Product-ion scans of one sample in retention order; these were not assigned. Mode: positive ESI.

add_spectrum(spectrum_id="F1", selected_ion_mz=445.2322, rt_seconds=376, mass=np.array([85.0272,128.0701,132.1001,141.0673,149.0607,175.0248,177.0636,197.0555,201.0435,233.0813,233.1516,234.0834,234.1147,255.0634,259.0376,262.9103,268.9298,283.1532,285.0261,293.2088,306.1259,313.2023,315.2001,321.1320,333.1182,334.9275,341.2065,341.9891,347.2105,350.2396,371.1485,389.1735,407.0635,438.8563,443.2354,443.3223]), intensity=np.array([509,473,1000,309,664,409,446,482,473,882,427,682,391,409,236,209,318,318,309,418,300,309,327,464,200,373,336,545,473,382,464,518,754,382,255,446]))

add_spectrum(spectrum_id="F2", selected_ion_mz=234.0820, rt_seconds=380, mass=np.array([123.0431,132.1011,163.0859,172.1232,190.8875,195.0266,205.9520,210.0171,228.2334,234.0809]), intensity=np.array([402,457,299,183,360,232,61,268,201,1000]))

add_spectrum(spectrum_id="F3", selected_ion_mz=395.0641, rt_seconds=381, mass=np.array([107.0716,109.0989,149.0196,173.1680,175.1460,179.0930,179.1250,195.1182,213.2560,222.8125,229.8279,263.1266,265.7708,271.0956,271.1578,277.1811,279.2002,306.1610,309.1735,326.0921,335.1024,336.1111,337.1019,338.1148,338.1404,349.1470,349.2325,370.0429,373.0815,377.3594]), intensity=np.array([389,311,355,378,361,406,33,339,261,89,250,144,178,189,228,194,206,294,261,306,167,161,1000,211,183,267,194,322,289,367]))

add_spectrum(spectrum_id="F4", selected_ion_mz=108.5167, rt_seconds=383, mass=np.array([86.0089,98.5131,108.5163]), intensity=np.array([484,1000,468]))

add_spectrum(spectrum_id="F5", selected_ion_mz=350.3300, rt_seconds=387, mass=np.array([137.0005,151.0524,151.0927,159.1721,167.0415,176.1177,186.0678,189.1062,191.0053,203.1032,207.0572,225.1324,233.0632,234.0870,249.1098,249.1546,262.2078,289.1381,292.1508,307.2360,331.2773,333.1432,333.2920,334.3379,343.7038,346.8805,348.2145]), intensity=np.array([706,88,941,88,441,824,1000,691,765,882,706,618,588,559,985,280,780,250,662,368,632,794,765,191,368,412,588]))

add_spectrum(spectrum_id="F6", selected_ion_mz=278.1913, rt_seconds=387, mass=np.array([91.0564,105.0691,151.0866,194.9985,215.0212,233.1300,233.1634,237.0832,257.1562,259.0052,278.1933]), intensity=np.array([597,505,541,294,321,514,385,55,156,413,1000]))

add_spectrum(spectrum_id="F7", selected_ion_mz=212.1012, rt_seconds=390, mass=np.array([80.9477,104.9757,105.0328,106.0374,106.0763,136.0811,137.0195,137.9659,139.1100,149.0608,150.0649,151.1530,152.0047,171.0999,183.0438,183.1568,208.0371]), intensity=np.array([87,52,472,191,191,222,118,205,139,1000,778,142,170,62,160,198,59]))

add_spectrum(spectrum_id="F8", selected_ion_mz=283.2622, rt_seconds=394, mass=np.array([83.0972,99.1146,105.0347,109.1030,110.0999,131.0659,133.0854,135.1111,149.1312,149.9066,177.1192,179.0903,181.1606,185.1934,199.1792,209.1882,241.2151,247.2448,248.2522,249.0233,261.2371,264.1851,265.1779,265.2481,267.1465,283.2603]), intensity=np.array([476,540,274,548,331,580,282,226,97,492,218,290,621,597,363,411,508,234,451,468,508,443,274,1000,476,274]))

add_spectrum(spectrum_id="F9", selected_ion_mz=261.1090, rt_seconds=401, mass=np.array([97.0631,104.0549,109.0635,143.1882,173.9927,177.1561,205.8663,232.7782,261.1130]), intensity=np.array([376,297,388,36,212,249,230,36,1000]))

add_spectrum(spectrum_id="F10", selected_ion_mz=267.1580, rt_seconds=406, mass=np.array([101.0216,109.0677,118.9240,125.0712,143.0837,151.0356,165.1665,207.0605,209.1193,213.1834,222.0742,231.1437,233.0303,233.0940,248.1991,249.1269,267.1545]), intensity=np.array([255,271,61,322,168,332,377,275,240,260,311,326,189,235,316,168,1000]))

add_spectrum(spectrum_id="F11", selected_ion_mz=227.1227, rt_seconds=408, mass=np.array([90.9751,105.0339,109.0989,115.9662,133.9721,139.0701,149.0587,150.0649,158.9593,169.0984,173.1314,191.1486,191.1871,191.9024,195.8826,209.0848,211.0988,211.1277,212.0935,218.0403]), intensity=np.array([320,1000,314,438,399,268,732,346,294,451,412,242,359,39,39,405,327,392,405,464]))

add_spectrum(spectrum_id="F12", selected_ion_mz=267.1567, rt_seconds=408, mass=np.array([103.0012,124.0485,152.0046,155.0959,161.1371,211.1479,213.1254,244.0079,249.0924,249.1395,251.2051,263.9785,267.1546]), intensity=np.array([55,555,455,336,273,364,700,427,127,555,354,264,1000]))

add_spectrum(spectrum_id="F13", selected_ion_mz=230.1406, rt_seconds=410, mass=np.array([105.0306,117.0670,151.0406,222.1336,230.1410]), intensity=np.array([456,374,279,41,1000]))

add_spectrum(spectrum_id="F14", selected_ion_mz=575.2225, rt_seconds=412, mass=np.array([175.0354,176.0652,199.0586,208.0971,214.0869,221.1036,228.2544,233.0727,234.0752,261.1120,261.1760,262.1249,263.1457,263.1747,265.1132,266.0007,293.2565,302.0081,303.3291,309.1977,319.0374,322.3944,337.1032,338.1087,350.7830,351.9343,359.1759,365.1360,365.1945,366.1372,367.1371,368.1561,374.9380,451.9154,457.0643,565.3630]), intensity=np.array([121,86,141,68,71,95,80,73,99,336,93,113,64,84,113,69,75,102,119,97,93,121,631,291,64,75,80,1000,69,303,68,71,102,99,73,62]))

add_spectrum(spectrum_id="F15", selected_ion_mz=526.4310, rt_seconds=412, mass=np.array([117.0912,133.0831,133.1106,188.1073,209.0818,245.0771,251.9901,252.1321,301.2003,321.2318,325.1091,325.1987,327.2050,328.0800,337.1064,338.1045,339.2633,362.0485,365.1301,400.7762,402.0626,421.3693,466.3714,481.3864,483.5871,509.3988,510.4068,517.3301,526.4324]), intensity=np.array([682,418,400,109,527,391,391,482,364,391,382,336,1000,354,727,773,446,364,291,109,118,191,500,218,427,482,655,627,209]))

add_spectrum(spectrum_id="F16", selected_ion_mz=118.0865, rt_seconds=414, mass=np.array([102.0552,118.0855]), intensity=np.array([101,1000]))

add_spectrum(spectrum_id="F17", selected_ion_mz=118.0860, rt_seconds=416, mass=np.array([112.5811,118.0858]), intensity=np.array([77,1000]))

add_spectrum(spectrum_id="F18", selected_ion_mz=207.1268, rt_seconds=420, mass=np.array([87.9947,144.9996,148.0990,149.0969,150.0723,164.9725,165.1079,166.0988,179.0079,190.1030,195.0490,207.1234]), intensity=np.array([419,436,323,484,395,468,234,266,339,419,145,1000]))

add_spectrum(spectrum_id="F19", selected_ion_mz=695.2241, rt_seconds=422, mass=np.array([184.0753,231.0291,249.0675,263.0687,295.0605,323.1519,337.1025,338.1151,341.2695,353.0829,354.0861,358.8789,365.1321,365.1762,366.1351,379.1187,379.1574,380.8158,381.1131,382.1151,383.1158,396.0749,408.9401,432.9388,437.8831,446.9098,511.4609,513.2202,522.9752,594.7571,598.4861,637.2443,660.1785,678.4139,692.4130,693.5298]), intensity=np.array([294,259,518,420,399,357,581,434,238,524,301,252,1000,343,427,364,329,371,783,315,273,273,308,385,343,238,273,266,287,629,287,406,259,371,385,287]))

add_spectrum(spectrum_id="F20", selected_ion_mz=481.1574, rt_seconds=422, mass=np.array([99.0771,113.0627,147.0679,158.9645,168.9822,180.0735,191.0526,225.0454,233.0746,237.2492,239.1452,251.9621,283.1837,287.9942,330.9636,337.1059,337.1545,338.1111,339.8096,343.1486,354.9470,365.1306,400.6693,408.3011,415.7901,427.4964,436.8604,438.0994,465.3724,466.3936]), intensity=np.array([135,255,66,219,135,223,248,157,186,22,146,208,201,124,168,1000,453,164,131,172,128,281,135,131,22,139,150,219,51,62]))

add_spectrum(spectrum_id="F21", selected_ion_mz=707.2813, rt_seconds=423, mass=np.array([104.1098,128.9581,184.0727,184.9772,185.0759,210.9430,256.9052,264.2597,289.1659,300.9730,305.1428,337.1028,338.1201,360.0018,365.1370,365.2787,365.7499,366.1399,366.2291,367.1447,382.2368,395.0575,395.1970,408.0601,494.8707,528.4351,530.5300,564.5085,566.5365,570.1476,585.2258,625.2131,641.1188,701.9812,703.5403,704.5168]), intensity=np.array([77,96,466,68,176,65,66,63,63,63,63,182,63,77,1000,80,96,159,66,77,98,86,60,59,77,63,68,69,81,72,69,65,57,59,57,57]))

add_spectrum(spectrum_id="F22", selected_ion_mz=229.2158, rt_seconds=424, mass=np.array([103.0739,105.0315,111.1180,131.1092,149.0598,168.0351,170.0458,172.0919,199.9656,209.9279,210.0863,211.1027,213.1138,229.2140]), intensity=np.array([195,482,177,203,1000,234,288,208,195,234,199,389,195,664]))

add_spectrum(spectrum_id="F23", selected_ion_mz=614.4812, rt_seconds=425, mass=np.array([131.0819,183.0975,183.2121,229.0812,243.0587,254.1723,277.0388,282.8324,298.0247,299.1582,304.9448,313.2800,331.0357,337.1054,338.1149,338.1843,353.0692,359.2025,365.1494,366.1414,377.3285,378.9442,402.2024,403.8545,407.0687,407.2652,470.8643,488.3859,511.1459,513.1252,518.9639,559.7576,597.4771,598.4565,611.5944,612.4746]), intensity=np.array([248,316,406,271,256,316,226,233,414,391,278,384,481,1000,271,338,331,346,549,361,519,278,384,241,451,233,233,406,263,233,180,301,331,248,346,211]))

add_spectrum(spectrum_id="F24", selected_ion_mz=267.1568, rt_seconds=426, mass=np.array([80.9458,115.0774,160.0865,166.0490,173.0580,190.0974,193.1158,208.8232,209.0818,209.1422,231.1405,249.1485,250.1035]), intensity=np.array([702,612,1000,746,478,612,612,269,582,642,731,836,746]))

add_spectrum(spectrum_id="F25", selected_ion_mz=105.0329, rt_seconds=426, mass=np.array([104.1077,105.0336,105.0693]), intensity=np.array([402,1000,207]))

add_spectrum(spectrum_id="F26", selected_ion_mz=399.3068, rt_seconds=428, mass=np.array([84.9118,105.0316,111.9976,123.0056,132.9821,150.0574,155.0413,169.0103,177.1244,184.0723,191.1814,251.1324,256.0007,275.1525,292.9943,296.1775,330.0378,337.0918,337.1173,340.2085,353.0762,397.0598,397.2936,399.3072]), intensity=np.array([190,300,200,252,181,300,362,238,195,195,214,252,224,157,195,243,286,171,352,276,133,205,219,1000]))

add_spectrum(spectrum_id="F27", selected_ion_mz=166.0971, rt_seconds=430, mass=np.array([105.0491,120.0815,124.0873,125.0891,166.0993]), intensity=np.array([354,362,1000,560,815]))

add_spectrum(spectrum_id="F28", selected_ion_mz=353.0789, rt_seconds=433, mass=np.array([117.0884,125.0578,151.0938,165.0209,173.1260,174.2211,174.9092,184.0833,185.0721,217.0785,225.2074,243.1113,264.2679,264.2982,265.2686,295.2803,302.9069,306.1747,331.3045,331.3719,335.2368,338.3413,344.7887,349.2991,351.1740,351.2108,353.0787]), intensity=np.array([357,287,310,281,421,339,287,404,386,234,281,251,678,228,164,292,427,88,1000,135,216,292,281,193,345,333,866]))

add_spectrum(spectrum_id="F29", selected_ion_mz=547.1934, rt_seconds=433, mass=np.array([82.8835,117.0906,165.0924,183.0597,203.0468,233.0519,233.0766,234.1087,235.0891,250.8460,263.1780,270.1831,281.2665,294.3298,305.1425,322.9621,324.1635,334.1531,335.2150,336.3866,337.1065,337.7017,337.9136,338.1076,339.1071,358.0203,359.0441,365.1301,366.1298,424.0831,447.9393,463.2087,477.2000,496.2541,530.3005,545.3796]), intensity=np.array([40,62,75,85,70,83,305,90,111,86,90,62,57,39,81,59,75,76,67,77,1000,35,46,331,92,37,44,49,89,58,38,42,43,39,48,119]))

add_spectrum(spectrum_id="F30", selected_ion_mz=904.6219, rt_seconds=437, mass=np.array([175.1273,176.0783,203.0609,203.1289,217.0842,267.1560,269.2786,281.9735,287.8384,308.1603,337.0942,345.0691,349.0760,350.9280,361.2242,365.1375,372.1677,381.1021,419.9625,432.8800,454.0728,462.9603,464.2486,475.2606,490.1924,495.0765,541.0613,588.5533,603.5482,627.2067,627.5303,634.7465,732.1221,780.3576,888.8194,904.6241]), intensity=np.array([264,352,333,214,233,333,371,208,333,283,233,201,283,245,277,214,346,314,233,258,283,245,189,371,308,214,415,226,352,314,201,226,314,226,233,1000]))

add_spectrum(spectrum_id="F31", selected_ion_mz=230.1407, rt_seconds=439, mass=np.array([97.9937,105.0306,149.0608,149.0778,150.0648,151.1089,169.0440,171.0894,172.0840,175.1091,185.2042,201.1845,226.2228,230.1405]), intensity=np.array([376,416,302,329,335,409,409,309,168,282,208,295,40,1000]))

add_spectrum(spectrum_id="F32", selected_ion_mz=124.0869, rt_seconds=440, mass=np.array([104.9591,124.0861]), intensity=np.array([61,1000]))

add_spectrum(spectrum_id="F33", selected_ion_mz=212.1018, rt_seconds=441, mass=np.array([82.0727,105.0323,106.0370,124.0525,125.0953,149.0605,150.0620,151.1280,152.0090,170.0841,195.1788,212.1044]), intensity=np.array([491,556,574,417,500,1000,694,287,611,472,417,519]))

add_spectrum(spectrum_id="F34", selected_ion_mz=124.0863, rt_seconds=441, mass=np.array([83.0589,124.0868]), intensity=np.array([26,1000]))

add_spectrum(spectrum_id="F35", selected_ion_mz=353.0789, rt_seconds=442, mass=np.array([82.0818,107.9639,113.0878,115.1092,131.0862,150.1012,175.0352,175.1299,177.0105,183.9913,184.0737,190.1273,191.1428,230.1410,231.2098,237.2180,239.2306,258.2541,264.2758,269.1349,287.0531,303.1869,310.1734,313.2811,313.3069,314.2900,331.2982,332.3061,333.3066,334.2872,337.1104,351.0097,351.1140,351.1736,351.2177,353.0778]), intensity=np.array([126,191,131,85,139,150,119,157,119,147,150,155,49,121,121,155,139,113,258,95,80,106,88,95,75,173,497,85,111,147,175,88,108,75,147,1000]))

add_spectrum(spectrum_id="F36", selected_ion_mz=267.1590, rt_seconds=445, mass=np.array([135.0788,153.0923,169.1165,186.9479,198.8849,208.9240,209.1395,229.0482,231.1347,249.1594,249.9780,251.1868,267.1591]), intensity=np.array([593,380,491,296,370,407,472,556,593,306,139,380,1000]))

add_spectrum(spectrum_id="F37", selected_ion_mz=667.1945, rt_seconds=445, mass=np.array([166.1260,195.1489,215.1471,217.0377,218.8925,233.0972,235.1991,237.0073,298.3096,311.2953,323.1518,323.1840,331.1841,337.1060,337.1762,338.1048,339.1172,340.7775,350.2065,351.1781,353.0781,354.0833,355.0723,355.2802,356.3939,366.1263,380.3077,448.2932,466.2217,487.3279,491.9861,552.7535,563.3847,600.9734,611.0195,664.8086]), intensity=np.array([249,166,260,217,141,152,181,224,155,209,188,199,173,289,202,206,162,177,162,159,1000,430,332,217,159,152,162,152,162,144,188,274,177,188,137,166]))

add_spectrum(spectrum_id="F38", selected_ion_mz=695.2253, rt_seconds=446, mass=np.array([133.0809,184.0797,185.0772,201.0578,270.0494,278.1418,318.8460,337.1046,338.1082,353.0833,357.2462,365.1305,366.1398,377.2243,377.3325,378.2945,381.1101,381.1420,382.1124,382.8316,383.0961,385.1961,386.9459,399.2658,424.0671,429.2736,479.2087,490.8845,508.4262,554.6198,643.8950,654.2922,656.9288,680.7299,691.5813,693.5220]), intensity=np.array([431,837,358,325,301,439,423,390,537,537,390,398,398,366,471,423,1000,447,366,431,293,358,423,293,455,390,366,626,390,423,293,268,276,471,309,553]))

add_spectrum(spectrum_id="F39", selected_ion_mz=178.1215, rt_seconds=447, mass=np.array([98.8555,108.0528,111.8946,119.0524,120.1170,133.9858,161.1092,171.9823,178.1241]), intensity=np.array([380,337,331,307,104,196,337,135,1000]))

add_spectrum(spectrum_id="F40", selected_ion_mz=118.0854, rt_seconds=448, mass=np.array([75.0429,97.9386,112.9738,116.0561,118.0866]), intensity=np.array([156,17,17,181,1000]))

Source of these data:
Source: Homo sapiens
Mass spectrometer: maXis
Study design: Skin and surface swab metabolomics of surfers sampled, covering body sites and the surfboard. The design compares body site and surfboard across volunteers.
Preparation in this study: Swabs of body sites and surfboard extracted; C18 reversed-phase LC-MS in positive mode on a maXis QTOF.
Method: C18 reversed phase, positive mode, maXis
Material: skin swab: Naval
Project: Surferbiome Ireland
